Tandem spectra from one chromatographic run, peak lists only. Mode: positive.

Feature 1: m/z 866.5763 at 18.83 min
m/z:
140.958 188.087 268.050 276.141 286.061 363.063 423.120 563.503 564.509 565.532 590.528 651.120 652.138 706.439
relative abundance:
71 89 82 82 95 77 79 999 428 177 93 82 82 75

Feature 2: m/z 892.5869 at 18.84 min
m/z:
162.079 209.119 220.032 265.257 268.061 485.135 500.094 529.258 559.313 589.524 590.528 591.522 713.236 749.489
relative abundance:
128 77 87 86 79 100 77 80 80 999 212 168 78 91

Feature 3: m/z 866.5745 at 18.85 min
m/z:
152.060 220.035 221.041 268.066 286.062 307.123 478.096 500.079 563.501 564.518 565.521 622.040 782.523 783.542
relative abundance:
129 87 86 72 71 80 80 114 999 317 95 71 154 71

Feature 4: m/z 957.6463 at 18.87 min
m/z:
152.059 225.025 237.101 299.260 300.258 327.124 369.337 370.342 371.356 472.066 594.564 645.327 664.847 957.649
relative abundance:
159 79 105 273 160 72 192 113 89 72 197 108 74 999

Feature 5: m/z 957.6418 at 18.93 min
m/z:
299.262 300.261 369.332 370.341 478.087 542.194 593.549 594.551 595.561 629.146 645.341 733.067 775.513 957.652
relative abundance:
190 282 170 112 58 46 126 173 59 81 44 48 48 999

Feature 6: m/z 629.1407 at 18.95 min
m/z:
97.029 112.084 152.055 153.045 181.047 228.037 275.109 301.086 325.164 327.038 478.094 479.096 627.244 627.309
relative abundance:
281 54 999 61 70 58 52 161 55 82 158 56 52 160

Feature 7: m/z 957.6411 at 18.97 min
m/z:
299.256 300.257 301.268 369.331 370.341 478.089 593.553 594.559 596.561 622.050 645.346 651.140 716.419 957.647
relative abundance:
159 150 65 128 61 80 74 154 55 40 164 48 48 999

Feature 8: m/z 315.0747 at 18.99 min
m/z:
135.031 135.119 149.063 149.132 152.056 153.037 186.086 200.119 203.148 226.106 233.154 235.219 261.238 279.228
relative abundance:
90 56 82 103 999 79 63 70 64 59 56 59 65 148

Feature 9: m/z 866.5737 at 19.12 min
m/z:
109.103 188.092 220.032 233.231 239.240 250.044 286.076 287.081 563.502 564.509 565.516 566.514 830.551 831.557
relative abundance:
55 58 118 52 59 75 55 50 999 479 78 64 48 60

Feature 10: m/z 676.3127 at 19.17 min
m/z:
104.125 107.050 115.073 130.086 141.066 161.078 173.083 173.128 174.081 185.080 228.080 287.151 288.153 333.215
relative abundance:
80 151 76 95 85 105 619 96 86 101 140 999 78 81

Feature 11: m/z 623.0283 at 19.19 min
m/z:
289.942 331.955 351.961 393.970 413.974 415.971 455.987 457.983 475.991 477.990 540.006 541.008 558.017 623.032
relative abundance:
64 120 64 234 122 116 149 79 208 355 837 110 285 999

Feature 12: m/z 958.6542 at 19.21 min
m/z:
299.260 300.257 369.329 370.339 371.352 594.558 595.566 596.561 645.338 646.344 715.425 716.435 954.352 958.651
relative abundance:
93 80 27 40 26 42 41 23 90 29 51 20 26 999

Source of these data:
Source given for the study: Colostethus panamansis
MS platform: maXis
Study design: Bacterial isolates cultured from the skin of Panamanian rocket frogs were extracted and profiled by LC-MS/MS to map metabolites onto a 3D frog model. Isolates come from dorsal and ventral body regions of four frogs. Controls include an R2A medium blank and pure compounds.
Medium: R2A broth
Setting: ventral skin
Extract: ethyl acetate
Study: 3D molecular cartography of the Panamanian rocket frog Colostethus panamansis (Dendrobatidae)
